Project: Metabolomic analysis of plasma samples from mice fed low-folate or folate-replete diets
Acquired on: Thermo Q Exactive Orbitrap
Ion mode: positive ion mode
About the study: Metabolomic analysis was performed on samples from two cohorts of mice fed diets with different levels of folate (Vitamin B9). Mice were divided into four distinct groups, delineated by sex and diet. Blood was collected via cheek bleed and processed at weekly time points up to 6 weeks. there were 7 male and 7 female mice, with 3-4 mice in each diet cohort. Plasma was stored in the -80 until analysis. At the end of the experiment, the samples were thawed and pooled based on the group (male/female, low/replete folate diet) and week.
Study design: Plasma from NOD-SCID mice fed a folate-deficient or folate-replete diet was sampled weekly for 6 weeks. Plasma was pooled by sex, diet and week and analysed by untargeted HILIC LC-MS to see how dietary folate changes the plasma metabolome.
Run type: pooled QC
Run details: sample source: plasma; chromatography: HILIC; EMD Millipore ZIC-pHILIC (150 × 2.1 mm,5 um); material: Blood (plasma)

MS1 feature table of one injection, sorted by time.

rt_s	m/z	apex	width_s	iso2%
612	105.954	1.0e5	104	-
612	237.911	9.0e4	31	-
612	234.065	6.8e4	10	-
612	151.050	6.2e4	22	-
614	202.069	9.2e4	47	-
614	154.123	7.1e4	23	-
615	286.151	2.8e5	12	-
615	96.064	7.8e4	13	-
615	126.055	7.0e4	16	-
615	167.034	6.8e4	25	-
615	171.077	6.5e4	13	-
616	744.630	1.1e5	10	-
617	710.784	1.2e5	8	-
617	789.411	8.3e4	14	-
617	105.074	6.4e4	16	-
617	193.159	6.1e4	5	-
618	298.101	3.0e5	11	-
618	743.791	7.1e4	11	-
618	180.102	6.5e4	22	-
618	226.107	5.8e4	10	-
618	371.315	5.5e4	12	-
620	209.069	1.2e5	57	-
620	190.108	1.2e5	91	-
620	173.117	1.2e5	101	-
620	683.272	1.2e5	17	-
620	151.097	9.5e4	55	-
620	218.936	9.1e4	49	-
620	251.047	8.1e4	31	-
620	439.210	7.9e4	42	-
620	474.893	7.8e4	19	-
620	166.071	7.0e4	12	-
620	335.158	6.7e4	19	-
620	222.113	5.8e4	11	-
621	322.910	1.2e5	81	-
621	751.394	1.1e5	13	-
621	236.082	9.5e4	42	-
621	141.051	9.3e4	84	-
621	99.055	7.7e4	32	-
622	759.304	1.1e5	12	-
622	90.055	8.2e4	39	-
622	318.939	8.0e4	26	-
622	250.988	7.3e4	37	-
622	119.086	7.3e4	8	-
622	138.055	5.7e4	8	-
623	744.679	1.9e5	7	-
623	226.180	1.1e5	111	-
623	251.000	1.0e5	34	-
623	715.758	9.5e4	8	-
623	192.131	6.0e4	8	-
624	182.085	1.3e5	31	-
624	853.620	1.2e5	20	-
624	406.203	1.2e5	82	-
624	115.075	9.0e4	20	-
626	391.960	1.8e5	113	-
626	853.430	1.3e5	14	-
626	759.080	1.0e5	10	-
626	447.346	8.4e4	82	-
626	186.944	8.3e4	57	-
626	244.933	7.3e4	12	-
626	420.332	7.2e4	14	-
626	124.040	6.7e4	14	-
627	252.049	2.9e5	134	-
627	396.916	2.6e5	55	-
627	245.113	1.8e5	16	-
627	400.887	1.7e5	100	-
627	278.903	1.4e5	56	-
627	176.067	1.1e5	10	-
627	853.305	9.4e4	12	-
627	332.156	7.2e4	6	-
627	96.957	7.2e4	13	-
627	100.112	5.9e4	17	-
628	277.199	1.3e5	98	-
628	421.173	1.1e5	61	-
628	202.922	9.6e4	51	-
628	331.002	8.1e4	61	-
628	126.091	7.3e4	23	-
628	234.918	6.0e4	13	-
629	144.928	2.0e5	171	-
629	368.883	9.7e4	43	-
629	413.266	9.3e4	43	-
629	366.210	7.6e4	7	-
630	563.996	9.0e4	41	-
633	164.067	1.5e5	117	-
633	116.115	7.3e4	10	-
633	250.178	7.1e4	29	-
633	114.066	6.2e4	8	-
634	382.876	1.9e5	87	-
635	235.092	2.7e5	10	-
635	309.165	2.3e5	12	-
635	212.176	1.9e5	74	-
635	195.123	1.2e5	32	-
635	232.141	1.1e5	16	-
635	234.089	7.5e4	28	-
635	277.179	7.4e4	7	-
636	262.139	1.5e5	10	-
637	263.013	3.0e5	13	-
637	215.103	6.6e4	31	-
639	271.027	1.7e5	8	-
639	245.038	1.1e5	12	-
639	137.096	1.0e5	84	-
